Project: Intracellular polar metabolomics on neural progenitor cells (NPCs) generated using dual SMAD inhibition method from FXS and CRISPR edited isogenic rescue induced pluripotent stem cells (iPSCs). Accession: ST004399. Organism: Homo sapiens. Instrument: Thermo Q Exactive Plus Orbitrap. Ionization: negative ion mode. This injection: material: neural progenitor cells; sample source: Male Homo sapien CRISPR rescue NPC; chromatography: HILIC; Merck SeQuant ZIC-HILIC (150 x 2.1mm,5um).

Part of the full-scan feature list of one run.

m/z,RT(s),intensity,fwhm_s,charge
95.024,533,2.4e5,4,-
116.024,533,1.7e5,10,-
133.026,533,1.5e5,10,-
150.030,533,1.5e5,6,-
185.082,533,1.5e5,8,-
122.060,533,1.2e5,40,-
162.077,533,1.2e5,11,-
111.055,533,1.2e5,11,-
204.088,533,1.1e5,10,-
129.031,534,9.9e5,37,-
80.964,534,5.6e5,14,-
334.126,534,2.5e5,11,1
99.019,534,2.1e5,7,-
165.018,534,1.4e5,38,-
134.061,534,1.4e5,4,-
134.053,534,1.4e5,11,-
217.083,534,1.3e5,10,-
171.077,534,1.2e5,23,-
98.035,534,1.1e5,20,-
153.066,534,1.0e5,20,-
171.006,536,6.3e5,11,-
173.008,536,2.5e5,13,-
195.050,536,2.3e5,16,-
137.060,536,9.7e4,13,-
123.901,536,9.6e4,13,-
134.041,537,2.8e5,11,-
134.051,537,2.6e5,30,-
192.087,537,2.3e5,11,-
239.140,537,1.4e5,17,1
236.077,537,1.3e5,8,-
215.067,537,1.2e5,6,-
154.946,539,6.6e5,13,-
232.924,539,2.2e5,6,-
140.071,539,1.2e5,18,-
197.092,539,1.1e5,24,-
174.954,539,1.1e5,7,-
146.024,539,9.4e4,16,-
116.927,539,9.2e4,7,-
248.983,539,9.0e4,7,-
308.099,539,4.0e5,7,1
233.077,539,1.2e5,8,-
190.017,540,2.2e5,10,-
203.067,540,1.5e5,9,-
247.093,540,1.4e5,6,-
199.061,540,1.2e5,9,-
454.572,540,1.8e5,10,2
466.002,540,1.3e5,13,1
91.029,542,6.2e5,9,-
134.035,542,5.0e5,10,-
273.038,542,4.2e5,16,1
108.019,542,3.8e5,9,-
259.022,542,3.5e5,10,-
157.013,542,3.4e5,13,-
152.045,542,1.8e5,10,-
134.071,542,1.5e5,10,-
138.030,542,1.5e5,9,-
116.024,542,1.4e5,11,-
173.082,542,1.4e5,9,-
108.055,542,1.4e5,9,-
139.006,542,1.2e5,13,-
268.050,542,1.2e5,13,-
260.023,542,1.1e5,9,1
166.061,542,1.1e5,7,-
328.981,542,1.0e5,9,-
146.054,542,9.6e4,10,-
504.000,542,1.1e5,10,1
429.058,543,6.9e5,9,1
323.029,543,4.8e5,10,1
134.051,543,3.0e5,27,-
251.003,543,1.7e5,10,-
192.017,543,1.1e5,11,-
261.038,543,1.1e5,9,-
164.082,543,1.0e5,10,-
346.056,543,9.9e4,15,-
111.055,543,9.3e4,10,-
313.044,543,2.3e5,9,1
243.099,543,1.3e5,14,-
103.039,544,4.6e5,17,-
487.100,544,4.0e5,10,1
134.041,544,3.0e5,14,-
609.083,544,2.2e5,13,-
119.024,544,2.0e5,10,-
201.077,544,1.7e5,10,-
155.035,544,1.2e5,7,-
191.057,544,1.2e5,9,-
230.104,544,1.1e5,7,-
149.071,544,1.1e5,20,-
143.070,544,1.1e5,40,-
205.072,544,9.3e4,7,-
345.023,546,1.4e5,7,-
164.046,546,1.3e5,10,-
144.037,546,9.4e4,24,-
124.015,546,9.2e4,7,-
196.001,546,8.8e4,9,-
684.052,546,2.7e5,9,1
628.058,546,2.1e5,13,1
99.007,547,9.6e5,14,-
73.028,547,8.5e5,62,-
207.014,547,4.2e5,13,-
280.104,547,4.0e5,10,1
